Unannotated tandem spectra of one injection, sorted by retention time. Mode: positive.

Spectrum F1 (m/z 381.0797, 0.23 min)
**+++ [over 20%]** 381.080
**+ [up to 5%]** 221.056 / 245.052

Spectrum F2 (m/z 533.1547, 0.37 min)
**+++ [over 20%]** 191.038 / 200.045 / 263.060 / 272.065 / 281.072 / 353.091 / 362.097
**++ [5 to 20%]** 182.033 / 261.026 / 279.038 / 321.048 / 344.086 / 363.100 / 381.066
**+ [up to 5%]** 251.059 / 273.064 / 332.085 / 354.094

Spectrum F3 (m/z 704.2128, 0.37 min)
**+++ [over 20%]** 362.097 / 365.105
**++ [5 to 20%]** 163.060 / 366.109
**+ [up to 5%]** 145.049 / 353.091

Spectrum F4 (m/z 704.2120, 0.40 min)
**+++ [over 20%]** 362.096 / 365.105
**++ [5 to 20%]** 163.060 / 366.108
**+ [up to 5%]** 145.049 / 325.113 / 353.091

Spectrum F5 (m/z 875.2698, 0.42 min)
**+++ [over 20%]** 362.096
**++ [5 to 20%]** 363.101 / 533.152 / 533.655
**+ [up to 5%]** 353.091

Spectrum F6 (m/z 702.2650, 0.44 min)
**+++ [over 20%]** 145.049 / 163.060 / 325.113 / 362.097
**++ [5 to 20%]** 127.038 / 263.062 / 272.066 / 281.072 / 343.124 / 353.091 / 363.099 / 365.105
**+ [up to 5%]** 164.063 / 191.038 / 344.087

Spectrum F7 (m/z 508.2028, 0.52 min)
**+++ [over 20%]** 120.081 / 166.085 / 365.103
**++ [5 to 20%]** 103.056 / 111.047 / 149.055 / 163.059 / 164.024 / 171.010 / 182.130 / 191.041 / 219.012 / 261.032 / 264.072 / 279.041 / 310.118 / 362.096 / 366.107

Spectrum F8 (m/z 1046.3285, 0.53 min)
**+++ [over 20%]** 362.096 / 533.156 / 533.656
**++ [5 to 20%]** 325.116 / 363.102 / 365.106
**+ [up to 5%]** 163.061 / 343.125 / 364.093 / 534.161

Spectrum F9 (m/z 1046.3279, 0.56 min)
**+++ [over 20%]** 362.096 / 533.158 / 533.655
**++ [5 to 20%]** 163.058 / 325.113 / 363.093 / 365.106 / 534.151
**+ [up to 5%]** 366.116

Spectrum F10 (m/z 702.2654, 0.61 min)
**+++ [over 20%]** 163.060 / 362.097 / 365.107
**++ [5 to 20%]** 145.051 / 272.066 / 281.074 / 325.116 / 353.091 / 363.098
**+ [up to 5%]** 263.058 / 321.044

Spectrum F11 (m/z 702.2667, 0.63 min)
**+++ [over 20%]** 163.060 / 353.092 / 362.095 / 365.103
**++ [5 to 20%]** 91.039 / 145.048 / 272.061 / 281.078 / 321.052 / 325.119 / 343.125 / 344.084 / 363.104 / 644.004
**+ [up to 5%]** 164.066 / 263.066 / 282.067 / 533.167

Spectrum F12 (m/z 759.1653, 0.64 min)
**+++ [over 20%]** 279.039 / 321.048 / 393.068 / 417.042 / 435.060 / 483.105 / 603.151
**++ [5 to 20%]** 261.028 / 262.031 / 322.046 / 359.054 / 418.049 / 419.049 / 437.063 / 484.113 / 485.101 / 534.075 / 604.144

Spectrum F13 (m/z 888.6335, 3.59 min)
**+++ [over 20%]** 120.081 / 183.148 / 211.146 / 286.175
**++ [5 to 20%]** 121.083 / 129.098 / 189.123 / 191.119 / 212.146 / 219.117 / 287.181 / 348.153 / 385.238 / 440.209 / 785.585
**+ [up to 5%]** 184.149 / 260.085 / 477.206

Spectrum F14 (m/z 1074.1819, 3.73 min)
**+++ [over 20%]** 183.150 / 211.143 / 286.176
**++ [5 to 20%]** 189.118 / 212.148 / 287.178 / 385.241 / 940.107 / 940.426 / 940.767 / 978.770 / 978.806 / 979.116 / 979.466
**+ [up to 5%]** 233.076 / 244.089 / 286.121 / 401.236

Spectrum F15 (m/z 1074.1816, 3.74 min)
**+++ [over 20%]** 211.144 / 286.176 / 287.177
**++ [5 to 20%]** 183.148 / 189.122 / 233.077 / 244.090 / 385.241 / 979.121 / 979.438
**+ [up to 5%]** 211.181 / 211.241 / 569.736 / 785.014 / 896.417 / 896.729 / 940.110 / 940.425

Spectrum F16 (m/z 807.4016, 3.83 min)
**+++ [over 20%]** 159.113 / 183.150 / 189.123 / 286.176
**++ [5 to 20%]** 114.066 / 130.090 / 183.127 / 184.154 / 187.109 / 203.066 / 211.144 / 258.108 / 287.181 / 302.113 / 302.138 / 333.059 / 448.161 / 456.258

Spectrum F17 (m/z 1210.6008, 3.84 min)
**+++ [over 20%]** 286.176 / 333.064
**++ [5 to 20%]** 183.150 / 189.124 / 211.141 / 287.172 / 319.144 / 355.039 / 385.244 / 470.259 / 482.289 / 686.402 / 960.932 / 1009.485 / 1018.506 / 1068.014 / 1068.534 / 1069.039

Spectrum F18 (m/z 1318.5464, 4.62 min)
**+++ [over 20%]** 110.069 / 226.121 / 325.183 / 354.175 / 369.191 / 387.202 / 408.220 / 426.236 / 453.247 / 468.257 / 486.269 / 552.320 / 572.324 / 862.490 / 906.032 / 956.067 / 1143.643 / 1144.648

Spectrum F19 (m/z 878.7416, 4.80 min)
**+++ [over 20%]** 155.117 / 169.133 / 183.150 / 197.129 / 203.122 / 211.145 / 217.135 / 226.119 / 226.152 / 231.117 / 245.128 / 310.209 / 326.204 / 339.202 / 404.765 / 507.227 / 815.779 / 836.522

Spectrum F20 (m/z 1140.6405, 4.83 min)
**+++ [over 20%]** 169.134 / 183.149 / 211.143 / 226.119 / 309.155 / 323.170 / 327.168 / 354.176 / 355.232 / 436.252 / 440.247 / 511.287 / 572.329 / 624.369 / 1051.595 / 1052.602
**++ [5 to 20%]** 598.304 / 862.475

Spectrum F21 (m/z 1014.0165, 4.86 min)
**+++ [over 20%]** 183.149 / 198.120 / 211.145 / 226.119 / 323.172 / 354.177 / 355.233 / 436.256 / 511.285 / 624.372
**++ [5 to 20%]** 226.155 / 309.151 / 327.164 / 408.267 / 493.275 / 533.305 / 598.307 / 862.476

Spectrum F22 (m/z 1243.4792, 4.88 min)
**+++ [over 20%]** 211.144 / 226.118 / 233.131 / 268.165 / 318.142 / 340.164 / 367.231 / 410.241 / 453.243 / 465.213 / 473.240 / 550.306 / 566.333 / 578.296 / 584.304 / 584.807 / 889.551 / 1167.603

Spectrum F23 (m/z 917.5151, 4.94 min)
**+++ [over 20%]** 129.104 / 183.149 / 211.143 / 226.118 / 323.171 / 354.177 / 511.287 / 624.370
**++ [5 to 20%]** 101.072 / 226.155 / 227.117 / 242.151 / 280.164 / 325.185 / 436.257 / 470.237 / 507.223 / 698.367

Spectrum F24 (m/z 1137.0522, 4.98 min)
**+++ [over 20%]** 138.056 / 183.148 / 197.129 / 211.145 / 226.117 / 268.163 / 327.166 / 341.177 / 436.257 / 624.370
**++ [5 to 20%]** 323.168 / 339.206 / 342.184 / 388.161 / 410.240 / 507.219 / 663.423 / 1059.625

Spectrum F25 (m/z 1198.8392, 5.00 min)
**+++ [over 20%]** 183.148 / 211.145 / 226.119 / 323.173 / 327.165 / 436.251 / 511.289 / 598.302 / 687.379 / 687.882 / 1059.610
**++ [5 to 20%]** 422.237 / 469.274 / 470.236 / 507.227 / 624.368 / 640.382 / 946.537

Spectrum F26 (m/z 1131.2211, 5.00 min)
**+++ [over 20%]** 183.150 / 211.143 / 226.118 / 323.176 / 327.166 / 366.137 / 436.252 / 511.285
**++ [5 to 20%]** 101.071 / 110.071 / 138.055 / 186.076 / 204.085 / 228.131 / 325.189 / 453.246 / 624.375 / 1060.618

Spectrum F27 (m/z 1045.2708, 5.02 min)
**+++ [over 20%]** 183.150 / 211.143 / 226.118 / 323.170 / 436.257 / 511.286
**++ [5 to 20%]** 198.124 / 226.154 / 227.120 / 257.123 / 282.179 / 327.168 / 339.204 / 354.178 / 440.249 / 453.241 / 598.303 / 729.400

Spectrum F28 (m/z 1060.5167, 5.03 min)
**+++ [over 20%]** 129.102 / 183.150 / 198.123 / 211.144 / 226.117 / 327.166
**++ [5 to 20%]** 115.088 / 169.099 / 169.131 / 295.181 / 323.173 / 324.227 / 339.195 / 354.177 / 366.139 / 410.239 / 453.242 / 470.239

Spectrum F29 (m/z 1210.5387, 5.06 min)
**+++ [over 20%]** 120.081 / 183.149 / 198.121 / 211.145 / 226.118 / 410.240 / 436.254 / 470.247 / 511.296 / 598.301 / 624.369
**++ [5 to 20%]** 169.094 / 169.131 / 422.235 / 480.315 / 533.318 / 566.320 / 596.371

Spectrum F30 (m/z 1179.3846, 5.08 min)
**+++ [over 20%]** 183.149 / 211.143 / 226.118 / 323.170 / 341.183 / 436.255 / 511.286 / 598.300 / 624.370
**++ [5 to 20%]** 169.133 / 198.124 / 327.165 / 470.242 / 533.295 / 697.367 / 905.485 / 1059.600 / 1143.649

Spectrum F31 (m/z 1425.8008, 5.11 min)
**+++ [over 20%]** 183.148 / 211.144 / 226.119 / 323.169 / 408.260 / 436.254 / 470.241 / 511.285 / 598.301 / 624.369 / 697.363
**++ [5 to 20%]** 198.122 / 227.122 / 327.169 / 437.259 / 487.269 / 946.536 / 1190.156

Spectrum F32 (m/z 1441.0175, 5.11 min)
**+++ [over 20%]** 129.105 / 183.147 / 201.124 / 226.117 / 323.171 / 339.204 / 408.256 / 436.256 / 511.291 / 624.363
**++ [5 to 20%]** 309.153 / 507.220 / 598.310 / 1059.625 / 1407.962 / 1416.114 / 1416.630 / 1419.089

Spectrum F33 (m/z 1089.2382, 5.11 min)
**+++ [over 20%]** 136.074 / 169.132 / 183.149 / 198.125 / 211.143 / 226.117 / 323.171 / 327.162 / 436.256 / 511.289 / 624.371
**++ [5 to 20%]** 197.126 / 268.163 / 280.165 / 309.156 / 324.228 / 354.176 / 453.239

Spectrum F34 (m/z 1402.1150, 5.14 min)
**+++ [over 20%]** 183.150 / 197.128 / 198.123 / 211.142 / 226.117 / 227.122 / 323.169 / 327.166 / 427.233 / 436.255 / 470.244 / 511.282 / 540.316 / 598.302 / 599.301 / 624.367 / 755.451 / 1060.621

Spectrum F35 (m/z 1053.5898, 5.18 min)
**+++ [over 20%]** 155.117 / 169.132 / 183.149 / 197.129 / 203.121 / 211.143 / 226.118 / 323.170 / 354.177 / 436.255 / 438.305 / 511.287 / 598.303 / 624.373 / 697.367
**++ [5 to 20%]** 327.167 / 453.245 / 507.225

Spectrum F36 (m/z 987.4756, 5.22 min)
**+++ [over 20%]** 183.149 / 197.129 / 198.123 / 211.146 / 226.119 / 323.170 / 327.165 / 354.179 / 436.253 / 444.236 / 453.244 / 511.285 / 624.366 / 640.371
**++ [5 to 20%]** 203.121 / 452.282 / 507.223 / 697.365

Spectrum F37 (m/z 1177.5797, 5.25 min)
**+++ [over 20%]** 183.149 / 197.128 / 198.126 / 211.145 / 226.119 / 323.172 / 327.167 / 436.254 / 453.246 / 511.285 / 572.326 / 624.380 / 1059.617
**++ [5 to 20%]** 169.131 / 240.101 / 354.173 / 862.479 / 1143.675

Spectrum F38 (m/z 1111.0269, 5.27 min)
**+++ [over 20%]** 183.149 / 211.143 / 226.117 / 268.166 / 323.171 / 410.239 / 436.254 / 453.243
**++ [5 to 20%]** 184.154 / 327.166 / 339.205 / 354.175 / 465.218 / 598.299 / 798.421 / 862.484 / 911.509 / 1059.628

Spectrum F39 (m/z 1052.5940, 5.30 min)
**+++ [over 20%]** 183.150 / 197.128 / 198.125 / 203.121 / 211.144 / 226.118 / 323.172
**++ [5 to 20%]** 169.096 / 169.133 / 228.130 / 327.166 / 354.175 / 408.260 / 415.244 / 436.257 / 453.249 / 566.332 / 598.307

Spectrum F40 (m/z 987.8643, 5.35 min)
**+++ [over 20%]** 101.072 / 129.100 / 183.151 / 198.124 / 211.144 / 217.135 / 226.118 / 323.173 / 327.165 / 339.202 / 354.178 / 436.257 / 470.239 / 507.222 / 511.285 / 533.304 / 640.385
**++ [5 to 20%]** 342.184

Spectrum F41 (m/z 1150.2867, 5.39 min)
**+++ [over 20%]** 183.149 / 197.126 / 198.123 / 203.123 / 211.145 / 226.119 / 323.175 / 408.261 / 436.254
**++ [5 to 20%]** 230.116 / 257.127 / 327.176 / 342.182 / 354.179 / 397.225 / 606.350 / 624.369 / 889.543

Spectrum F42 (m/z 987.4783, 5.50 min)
**+++ [over 20%]** 183.151 / 211.144 / 226.117 / 323.173 / 436.259 / 624.381
**++ [5 to 20%]** 198.122 / 226.152 / 309.155 / 339.205 / 426.242 / 507.225 / 511.284 / 527.312 / 552.314 / 598.314 / 753.453 / 903.501

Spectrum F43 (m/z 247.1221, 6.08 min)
**+++ [over 20%]** 229.110 / 247.121
**++ [5 to 20%]** 105.034 / 134.013 / 141.029 / 143.009 / 147.030 / 180.983 / 195.123 / 197.085 / 199.023 / 211.115 / 213.044 / 230.115

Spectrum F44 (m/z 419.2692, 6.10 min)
**+++ [over 20%]** 247.121 / 265.132
**++ [5 to 20%]** 211.100 / 229.110 / 248.125 / 266.136 / 283.143
**+ [up to 5%]** 419.268

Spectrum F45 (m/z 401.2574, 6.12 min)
**+++ [over 20%]** 229.111 / 247.121 / 265.132
**++ [5 to 20%]** 211.099 / 249.153 / 266.137 / 283.142
**+ [up to 5%]** 248.124

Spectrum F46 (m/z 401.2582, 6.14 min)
**+++ [over 20%]** 229.112 / 247.122 / 265.133
**++ [5 to 20%]** 211.102 / 249.154 / 266.134 / 283.143
**+ [up to 5%]** 229.074 / 230.110 / 248.124 / 385.280

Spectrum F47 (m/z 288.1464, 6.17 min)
**+++ [over 20%]** 211.101 / 229.113 / 247.122 / 265.130
**++ [5 to 20%]** 123.024 / 135.006 / 149.013 / 170.922 / 173.045 / 217.076 / 247.213 / 248.126 / 263.091 / 266.135 / 283.143
**+ [up to 5%]** 151.020 / 167.042 / 247.168

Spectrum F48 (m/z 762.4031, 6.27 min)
**+++ [over 20%]** 122.057 / 184.072 / 516.306 / 546.318
**++ [5 to 20%]** 112.092 / 140.068 / 152.069 / 167.022 / 184.115 / 188.092 / 220.040 / 266.275 / 350.091 / 517.309 / 564.321 / 565.347 / 584.524 / 600.350

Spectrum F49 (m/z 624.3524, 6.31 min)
**+++ [over 20%]** 622.028
**++ [5 to 20%]** 540.008
**+ [up to 5%]** 337.271 / 477.991

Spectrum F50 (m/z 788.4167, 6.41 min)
**+++ [over 20%]** 184.072 / 542.321 / 543.331
**++ [5 to 20%]** 122.064 / 140.072 / 152.066 / 220.030 / 250.052 / 276.065 / 328.864 / 350.144 / 464.312 / 465.313 / 559.938 / 572.340 / 590.352 / 603.532 / 604.535

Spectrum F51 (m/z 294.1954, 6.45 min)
**+++ [over 20%]** 149.011 / 167.024 / 223.051 / 239.129 / 257.141 / 257.208 / 275.152
**++ [5 to 20%]** 83.089 / 98.061 / 112.991 / 131.000 / 153.007 / 163.146 / 176.021 / 185.030 / 186.922 / 276.161 / 279.136

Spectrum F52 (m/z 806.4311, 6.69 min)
**+++ [over 20%]** 341.304 / 560.333 / 561.340
**++ [5 to 20%]** 152.074 / 207.953 / 268.053 / 340.974 / 342.311 / 442.988 / 482.326 / 536.927 / 542.319 / 543.326 / 561.410 / 563.363 / 608.354 / 770.403 / 806.431

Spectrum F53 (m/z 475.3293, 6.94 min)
**+++ [over 20%]** 257.141 / 275.153 / 293.164
**++ [5 to 20%]** 239.132 / 276.154 / 294.165
**+ [up to 5%]** 311.174 / 457.319

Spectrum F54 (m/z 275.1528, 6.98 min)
**+++ [over 20%]** 257.143 / 275.153
**++ [5 to 20%]** 239.130
**+ [up to 5%]** 107.093 / 155.036 / 160.048 / 173.064 / 177.040 / 187.032 / 187.065 / 206.111 / 223.153 / 240.135 / 241.163 / 243.051 / 258.151 / 259.164 / 261.139

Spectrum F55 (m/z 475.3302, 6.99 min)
**+++ [over 20%]** 257.142 / 275.152 / 293.164
**++ [5 to 20%]** 239.132 / 276.156 / 294.169
**+ [up to 5%]** 311.177

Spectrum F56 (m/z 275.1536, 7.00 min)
**+++ [over 20%]** 257.143 / 275.153
**++ [5 to 20%]** 239.135
**+ [up to 5%]** 86.976 / 119.016 / 131.006 / 133.014 / 136.077 / 141.021 / 147.038 / 178.044 / 188.972 / 212.147 / 217.071 / 233.097 / 240.135 / 258.143 / 266.057

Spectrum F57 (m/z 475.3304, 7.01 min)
**+++ [over 20%]** 275.152 / 293.165
**++ [5 to 20%]** 239.131 / 257.142 / 276.159 / 311.173
**+ [up to 5%]** 258.151 / 294.162

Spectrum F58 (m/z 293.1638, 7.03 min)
**+++ [over 20%]** 257.142 / 275.152 / 293.164
**++ [5 to 20%]** 239.130 / 258.143 / 276.155
**+ [up to 5%]** 240.136

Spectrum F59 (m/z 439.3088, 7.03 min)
**+++ [over 20%]** 257.143 / 275.152 / 293.163
**++ [5 to 20%]** 239.130 / 258.143 / 276.156 / 294.163
**+ [up to 5%]** 201.184 / 269.037 / 311.179

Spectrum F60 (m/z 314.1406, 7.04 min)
**+++ [over 20%]** 275.155 / 293.164
**++ [5 to 20%]** 149.063 / 239.133 / 249.073 / 251.070 / 257.143 / 271.103 / 276.155 / 309.131
**+ [up to 5%]** 91.056 / 95.086 / 98.975 / 118.942 / 151.020 / 152.115 / 197.051 / 294.169

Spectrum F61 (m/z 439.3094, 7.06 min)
**+++ [over 20%]** 257.141 / 275.154 / 293.163
**++ [5 to 20%]** 239.130 / 240.134 / 276.158 / 294.167
**+ [up to 5%]** 258.151 / 311.178

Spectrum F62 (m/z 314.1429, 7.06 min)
**+++ [over 20%]** 239.132 / 257.145 / 275.153 / 293.164
**++ [5 to 20%]** 100.966 / 105.036 / 149.060 / 151.023 / 174.991 / 189.050 / 215.049 / 255.099 / 258.144 / 269.082 / 276.154 / 291.126 / 294.164 / 311.173

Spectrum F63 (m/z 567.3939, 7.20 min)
**+++ [over 20%]** 285.174 / 301.168 / 303.184
**++ [5 to 20%]** 267.162 / 283.157 / 302.175 / 304.187 / 321.196 / 341.195 / 359.212 / 567.393
**+ [up to 5%]** 131.000 / 217.125 / 265.151 / 284.167 / 285.241 / 305.178 / 325.241

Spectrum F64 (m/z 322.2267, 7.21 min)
**+++ [over 20%]** 149.012 / 167.023 / 285.178 / 303.183
**++ [5 to 20%]** 95.086 / 103.023 / 123.119 / 131.001 / 211.204 / 223.054 / 229.218 / 267.164 / 286.244 / 301.169 / 304.187
**+ [up to 5%]** 109.102 / 185.034 / 286.179

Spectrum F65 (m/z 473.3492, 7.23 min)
**+++ [over 20%]** 167.022 / 217.128 / 223.047 / 285.176 / 303.184 / 322.224 / 359.210 / 377.219
**++ [5 to 20%]** 131.002 / 149.014 / 185.035 / 226.130 / 285.243 / 304.189 / 321.194 / 322.729 / 341.204 / 378.234

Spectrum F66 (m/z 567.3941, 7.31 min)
**+++ [over 20%]** 301.167 / 303.185 / 567.394
**++ [5 to 20%]** 172.952 / 263.200 / 267.156 / 283.157 / 285.170 / 286.179 / 304.185 / 311.189 / 321.196 / 341.205 / 359.215
**+ [up to 5%]** 178.069 / 195.027 / 261.026 / 263.083

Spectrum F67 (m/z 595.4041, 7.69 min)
**+++ [over 20%]** 317.179 / 335.190 / 336.194
**++ [5 to 20%]** 318.184
**+ [up to 5%]** 337.191 / 353.199

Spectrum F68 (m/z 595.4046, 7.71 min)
**+++ [over 20%]** 317.179 / 335.190 / 336.193
**++ [5 to 20%]** 318.185
**+ [up to 5%]** 301.201 / 337.196

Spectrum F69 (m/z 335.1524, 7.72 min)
**+++ [over 20%]** 189.003 / 317.180 / 318.186
**++ [5 to 20%]** 131.002 / 140.984 / 149.012 / 153.988 / 155.002 / 157.015 / 161.011 / 167.000 / 170.994 / 171.014 / 174.990 / 179.987 / 209.005 / 225.043 / 333.153

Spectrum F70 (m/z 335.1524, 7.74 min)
**+++ [over 20%]** 140.985 / 166.999 / 170.994 / 185.008 / 317.180 / 333.153
**++ [5 to 20%]** 105.071 / 131.000 / 142.978 / 146.992 / 152.980 / 160.987 / 189.044 / 253.054 / 255.070 / 282.099 / 297.139 / 318.183

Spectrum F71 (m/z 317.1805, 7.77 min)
**+++ [over 20%]** 146.995 / 165.008 / 317.182
**++ [5 to 20%]** 95.088 / 97.971 / 105.039 / 112.988 / 117.076 / 131.002 / 134.071 / 216.147 / 221.048 / 221.088 / 223.083 / 229.088 / 233.122 / 245.110 / 295.123

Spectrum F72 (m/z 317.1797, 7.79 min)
**+++ [over 20%]** 317.178
**++ [5 to 20%]** 84.960 / 97.969 / 121.104 / 143.011 / 157.036 / 165.009 / 166.022 / 167.035 / 171.036 / 175.033 / 245.119 / 246.112 / 256.263 / 257.112 / 259.108 / 267.138 / 281.065

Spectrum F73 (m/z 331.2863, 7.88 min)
**+++ [over 20%]** 293.177 / 311.189 / 312.194 / 329.203
**++ [5 to 20%]** 81.074 / 89.064 / 105.037 / 110.976 / 149.058 / 156.978 / 167.018 / 168.981 / 179.029 / 185.013 / 207.057 / 294.181 / 296.218 / 313.218

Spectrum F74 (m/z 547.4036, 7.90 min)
**+++ [over 20%]** 293.178 / 311.190 / 329.202
**++ [5 to 20%]** 312.192 / 330.205
**+ [up to 5%]** 294.180

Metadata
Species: Homo sapiens
Mass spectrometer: maXis
Study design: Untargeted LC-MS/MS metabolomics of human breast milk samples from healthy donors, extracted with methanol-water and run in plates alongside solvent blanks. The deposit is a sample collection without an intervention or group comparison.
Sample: extract: methanol-water (4:1); material: breast milk; clinical group: healthy; method: positive ESI, C18 RP-UPLC, maXis Impact, 5 uL injection
Accession: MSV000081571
